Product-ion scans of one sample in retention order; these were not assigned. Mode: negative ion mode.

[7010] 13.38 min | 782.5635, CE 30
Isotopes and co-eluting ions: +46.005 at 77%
mz,intensity
60.886,313
62.070,370
81.873,284
84.119,263
125.964,310
302.832,999
526.817,294
635.593,324
713.652,316

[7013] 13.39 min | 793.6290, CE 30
mz,intensity
62.073,506
112.984,938
216.155,545
237.256,530
255.232,715
270.251,548
302.819,978
302.841,999
347.347,527
406.875,526
516.512,465
702.307,546

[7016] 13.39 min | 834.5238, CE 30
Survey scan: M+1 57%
mz,intensity
79.096,253
275.705,384
286.325,322
302.837,999
354.422,266
379.029,305
396.114,260
400.708,252
428.095,316
439.531,251
508.260,325
689.433,384
702.889,284

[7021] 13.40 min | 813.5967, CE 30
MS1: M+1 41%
mz,intensity
68.995,337
69.982,223
79.112,176
110.134,214
112.984,998
179.219,195
239.944,209
302.827,999
346.771,198
532.489,225
704.094,324

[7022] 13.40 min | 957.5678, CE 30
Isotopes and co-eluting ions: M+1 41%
mz,intensity
136.143,420
180.812,402
242.870,458
278.860,515
302.818,999
302.841,996
323.267,481
425.885,473
495.157,419
513.683,442
573.761,425
704.113,532
704.192,657

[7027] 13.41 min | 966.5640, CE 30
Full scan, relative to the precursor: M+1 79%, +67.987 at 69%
mz,intensity
103.860,300
112.984,536
145.898,278
153.012,349
160.956,285
302.817,568
302.841,999
334.115,310
704.220,592
922.859,346

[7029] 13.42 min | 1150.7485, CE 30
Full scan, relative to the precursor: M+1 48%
mz,intensity
82.997,207
95.931,206
128.107,197
150.951,200
158.984,201
212.175,221
231.188,229
274.146,269
298.190,203
302.838,999
329.248,232
364.730,220
405.304,254
581.221,277
707.402,299
910.339,289
953.648,235

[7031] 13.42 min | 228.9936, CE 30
mz,intensity
68.995,93
82.896,44
102.125,44
112.984,999
126.020,45
126.110,43
174.989,43
182.988,329
209.954,43

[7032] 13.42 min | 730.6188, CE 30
mz,intensity
246.119,160
253.217,224
269.249,408
272.244,171
281.249,999
299.976,177
302.823,392
302.842,166
346.696,171
382.222,157
515.289,176
610.626,160
688.480,172

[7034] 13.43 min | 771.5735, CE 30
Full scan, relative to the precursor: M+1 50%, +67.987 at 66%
mz,intensity
76.927,183
153.847,162
214.887,308
214.899,401
221.109,161
279.233,302
280.237,265
281.248,999
282.252,592
302.824,219
356.128,192
393.183,192
445.663,157

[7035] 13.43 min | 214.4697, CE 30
mz,intensity
56.983,975
62.060,903
87.915,908
139.170,981
159.878,919
167.093,999
181.011,958

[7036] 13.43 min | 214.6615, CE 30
mz,intensity
51.015,643
56.953,999
58.034,754
59.915,738
61.961,791
100.124,676
109.953,826
116.143,713
124.984,660
136.999,743

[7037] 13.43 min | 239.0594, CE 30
mz,intensity
62.067,150
69.062,94
99.865,143
101.051,95
115.877,123
127.900,111
195.138,232
223.028,999

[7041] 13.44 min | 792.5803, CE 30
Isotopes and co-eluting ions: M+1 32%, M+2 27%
mz,intensity
61.993,163
62.084,226
119.042,160
120.915,149
193.943,148
255.233,999
256.795,157
269.249,997
270.752,178
302.819,425
302.840,459
378.944,182
479.073,189
492.131,202
494.483,189
634.485,170
702.501,340

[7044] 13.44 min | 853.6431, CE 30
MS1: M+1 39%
mz,intensity
62.084,455
159.937,495
209.197,470
302.058,475
302.820,999
302.843,938
321.069,466
387.250,497
513.495,529
516.388,513
527.898,514
684.883,522
702.753,527
724.472,550

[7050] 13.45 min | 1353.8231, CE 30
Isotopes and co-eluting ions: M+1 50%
mz,intensity
98.996,176
101.121,149
113.023,274
125.856,150
134.137,165
149.921,177
152.147,144
161.044,183
207.943,176
302.829,999
538.691,178
667.954,192
695.157,188
712.708,208
721.981,184
790.538,174
913.954,176
1249.874,201

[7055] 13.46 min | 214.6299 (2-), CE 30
mz,intensity
57.345,616
58.631,621
59.019,613
60.931,698
61.624,671
68.235,585
76.997,532
77.000,677
103.120,632
123.852,790
129.981,706
154.846,703
258.986,744
271.794,665
302.836,999

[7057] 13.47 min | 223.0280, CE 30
mz,intensity
67.070,239
71.054,233
161.885,422
162.893,793
212.025,274
223.028,999

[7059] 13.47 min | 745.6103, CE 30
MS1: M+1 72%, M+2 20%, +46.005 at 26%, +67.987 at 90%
mz,intensity
70.018,250
138.031,303
255.233,927
258.230,272
281.249,864
282.252,708
302.826,999
485.948,284
514.565,280
701.717,381
701.787,366

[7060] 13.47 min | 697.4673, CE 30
mz,intensity
55.947,336
62.055,361
63.001,273
112.985,559
166.798,340
302.836,999
308.912,286
310.383,317
396.834,347
500.396,357
553.530,310

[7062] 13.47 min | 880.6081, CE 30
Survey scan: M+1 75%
mz,intensity
202.811,215
274.142,207
302.832,999
377.331,263
524.098,234
574.165,237
872.301,239

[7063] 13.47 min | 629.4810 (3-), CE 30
mz,intensity
151.897,276
214.668,499
221.691,303
243.567,297
249.287,299
302.829,999
315.523,308
317.065,327
325.809,275
521.248,301
598.977,274
619.502,286
671.538,327
921.215,360
1094.388,336
1320.614,337
1349.563,440
1459.208,364
1810.648,409

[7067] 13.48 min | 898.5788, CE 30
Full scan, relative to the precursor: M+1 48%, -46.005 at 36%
mz,intensity
112.985,999
139.820,273
271.329,274
302.835,405
302.849,300
470.961,271
863.803,364

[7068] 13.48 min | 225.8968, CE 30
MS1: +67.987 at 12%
mz,intensity
64.025,511
85.868,498
102.082,563
108.954,458
112.985,999
169.940,503
174.194,546
198.049,557
219.244,500

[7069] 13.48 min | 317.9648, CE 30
mz,intensity
97.006,129
112.984,327
212.221,999
212.232,211
279.228,119
302.826,217

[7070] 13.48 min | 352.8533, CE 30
mz,intensity
105.061,94
120.879,106
210.989,999
211.001,154
211.009,198
238.736,118
302.840,171

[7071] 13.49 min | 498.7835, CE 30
mz,intensity
210.950,204
210.962,245
210.975,586
210.991,999
288.186,191
302.828,397
324.391,212
366.292,158
447.069,170

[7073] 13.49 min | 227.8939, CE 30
mz,intensity
61.991,167
109.075,129
112.985,221
113.988,188
211.878,999

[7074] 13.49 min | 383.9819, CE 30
mz,intensity
62.084,264
78.108,277
152.081,285
302.818,579
302.838,999

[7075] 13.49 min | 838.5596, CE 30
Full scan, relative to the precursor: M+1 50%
mz,intensity
62.082,482
77.937,529
191.802,574
302.822,999
302.842,915
602.318,532
738.459,627

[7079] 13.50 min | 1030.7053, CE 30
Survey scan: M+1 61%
mz,intensity
219.780,266
258.943,312
269.797,281
302.838,999
376.731,271
598.086,300
703.262,446
706.845,353
706.918,284
909.671,358
936.789,313
958.675,326
960.342,318

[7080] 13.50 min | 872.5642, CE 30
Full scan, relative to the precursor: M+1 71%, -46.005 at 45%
mz,intensity
62.068,321
101.936,228
278.941,294
302.835,999
673.479,305
702.241,364

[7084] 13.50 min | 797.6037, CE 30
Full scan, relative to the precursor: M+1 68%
mz,intensity
64.920,182
71.089,197
72.923,151
80.080,148
112.984,156
228.238,221
302.824,999
302.845,329
314.696,182
335.124,152
396.686,172
410.331,179
453.055,181
482.988,158
707.458,365

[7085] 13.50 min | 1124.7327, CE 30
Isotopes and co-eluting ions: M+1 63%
mz,intensity
123.908,235
176.784,252
214.890,999
221.067,317
235.770,224
343.083,289
413.814,317
435.750,288
440.191,285
477.733,261
490.888,272
658.719,278

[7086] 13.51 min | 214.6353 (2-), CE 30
mz,intensity
52.760,824
67.486,890
67.891,802
69.207,814
69.313,907
70.388,913
70.767,861
238.217,929
249.141,999

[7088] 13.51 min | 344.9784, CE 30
mz,intensity
62.058,257
76.906,205
79.064,226
84.922,208
178.086,237
192.072,211
280.983,999
302.823,461
302.843,344

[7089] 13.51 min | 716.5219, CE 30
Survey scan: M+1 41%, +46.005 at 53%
mz,intensity
57.936,221
62.093,399
171.200,254
253.216,518
255.233,497
281.249,374
302.835,999
530.175,261
588.828,248
645.734,233
702.628,441

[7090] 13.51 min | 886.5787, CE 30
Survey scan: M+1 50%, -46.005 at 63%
mz,intensity
93.092,230
112.985,200
302.828,999
304.163,223
365.374,223
368.739,196
578.013,234
639.612,288
776.734,256
785.473,279

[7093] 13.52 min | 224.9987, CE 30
mz,intensity
110.982,196
111.005,999
124.129,229
159.915,207
175.996,202
181.008,451
224.999,798

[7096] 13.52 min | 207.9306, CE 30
mz,intensity
53.861,758
55.951,790
57.626,822
72.459,869
78.977,927
87.438,726
98.810,999
104.795,885
108.397,771

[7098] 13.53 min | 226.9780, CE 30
mz,intensity
59.013,25
64.939,25
68.995,142
73.001,30
105.145,27
108.015,24
112.984,999
121.889,24
130.983,31
158.978,38
214.928,35
214.939,77
221.221,27

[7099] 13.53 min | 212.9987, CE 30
mz,intensity
112.984,46
113.051,32
168.989,999

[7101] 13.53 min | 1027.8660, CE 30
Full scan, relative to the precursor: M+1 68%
mz,intensity
302.821,999
302.843,732
412.060,378
430.358,376
437.780,378
560.825,454
700.761,400
809.731,460

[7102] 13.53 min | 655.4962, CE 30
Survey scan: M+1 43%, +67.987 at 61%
mz,intensity
61.041,439
62.045,399
79.907,450
113.037,512
121.150,415
200.849,410
229.733,433
241.781,489
249.875,443
302.824,999
393.017,435
434.412,480
480.769,484

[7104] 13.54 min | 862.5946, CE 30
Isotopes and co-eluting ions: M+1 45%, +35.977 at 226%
mz,intensity
64.906,273
72.035,236
172.045,235
182.831,259
243.954,307
302.828,999
371.654,311
702.913,357

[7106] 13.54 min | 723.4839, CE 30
mz,intensity
52.994,332
72.988,355
112.984,432
199.973,311
209.928,343
290.762,413
302.819,656
302.839,999
492.872,490
509.663,399
690.528,369
702.940,585

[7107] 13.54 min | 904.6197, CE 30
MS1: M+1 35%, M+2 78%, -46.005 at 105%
mz,intensity
71.080,356
150.931,412
167.853,347
178.925,390
239.904,450
302.818,499
302.840,999
631.398,386

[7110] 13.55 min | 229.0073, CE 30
mz,intensity
61.040,46
62.056,61
68.995,129
74.052,50
82.101,49
107.872,43
111.037,44
112.984,999
133.855,48
180.992,57
182.988,321

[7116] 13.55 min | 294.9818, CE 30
mz,intensity
57.979,248
139.932,261
196.133,343
213.026,417
213.041,862
230.986,999

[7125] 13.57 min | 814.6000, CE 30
mz,intensity
78.958,252
107.870,294
112.984,789
114.010,250
130.078,239
148.188,224
302.832,999
343.302,290
702.431,306
738.971,273
742.026,300

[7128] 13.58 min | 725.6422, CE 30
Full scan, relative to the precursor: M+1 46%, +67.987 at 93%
mz,intensity
95.907,315
112.904,329
143.040,300
172.868,396
254.073,296
302.834,999
645.981,354

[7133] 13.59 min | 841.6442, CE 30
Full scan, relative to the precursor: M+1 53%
mz,intensity
79.911,465
154.870,450
171.929,491
204.136,457
230.063,485
302.820,915
302.842,999
304.674,461
402.466,519
643.430,497
643.546,527
656.229,408

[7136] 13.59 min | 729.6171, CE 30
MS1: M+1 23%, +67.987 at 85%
mz,intensity
61.958,529
137.896,679
140.003,497
223.877,623
302.831,999
409.909,580
418.717,631
449.522,556
540.638,603
628.689,569

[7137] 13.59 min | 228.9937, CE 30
mz,intensity
65.943,58
68.995,197
112.984,999
162.162,51
165.144,51
182.988,393
197.948,50

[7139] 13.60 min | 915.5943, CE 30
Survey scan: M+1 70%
mz,intensity
119.973,304
282.035,231
292.252,242
297.705,235
302.826,999
333.280,260
392.144,255
457.476,332
499.582,308
510.815,248
646.943,236

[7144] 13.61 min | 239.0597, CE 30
mz,intensity
72.087,94
92.862,99
107.046,97
133.835,93
195.139,297
214.187,120
214.200,183
223.028,999

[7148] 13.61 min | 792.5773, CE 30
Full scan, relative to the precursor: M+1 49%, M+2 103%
mz,intensity
139.994,67
193.935,68
241.218,125
255.233,999
269.249,470
283.264,383
285.258,189
302.822,134
302.841,70
329.248,315
346.103,59
443.536,68
450.033,70
455.089,70
624.171,70
701.528,61

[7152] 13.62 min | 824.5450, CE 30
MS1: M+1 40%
mz,intensity
59.025,231
62.995,249
64.088,272
101.130,273
217.144,294
227.103,305
248.194,295
281.249,450
302.838,999
403.473,334
647.698,342

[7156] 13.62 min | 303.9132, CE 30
mz,intensity
61.974,235
80.948,220
164.212,224
212.890,999
264.149,227
298.015,274

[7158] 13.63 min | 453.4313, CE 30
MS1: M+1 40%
mz,intensity
80.019,167
117.925,145
211.241,148
211.254,351
211.270,999
242.171,142
302.821,160
302.839,202
311.805,172
376.990,177
453.430,181

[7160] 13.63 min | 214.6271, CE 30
mz,intensity
51.525,513
55.804,612
62.155,999
65.326,565
78.706,586
81.742,600
89.286,573
139.475,593
174.790,580
209.604,693

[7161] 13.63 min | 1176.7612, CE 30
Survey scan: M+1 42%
mz,intensity
95.046,236
101.023,274
173.084,220
302.832,999
344.997,244
354.781,229
355.128,247
401.363,259
471.853,247
701.143,284
701.872,258
744.971,261
815.113,256
870.289,265

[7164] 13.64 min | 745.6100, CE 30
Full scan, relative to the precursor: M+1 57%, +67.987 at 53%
mz,intensity
62.063,437
188.829,419
255.234,556
281.249,670
302.826,999
302.845,535
315.656,463
416.715,486
469.270,567
613.674,522

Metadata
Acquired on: Thermo Q Exactive HF-X Orbitrap
Preparation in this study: Cells treated 24 h, MTBE/methanol lipid extraction with SPLASH LIPIDOMIX internal standard; reversed phase C30 LC, Q Exactive HF-X, polarity switching, MS 200-1400 m/z.
Run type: pooled QC
Method: data-dependent MS2, negative mode
Sample: material: Hep3B Cells; chromatography: Reversed phase; Thermo Accucore C30 (150 x 2.1mm,2.6um)
Project: Hep3B PNPLA3 wild type and PNPLA3(I148M) lipidomics
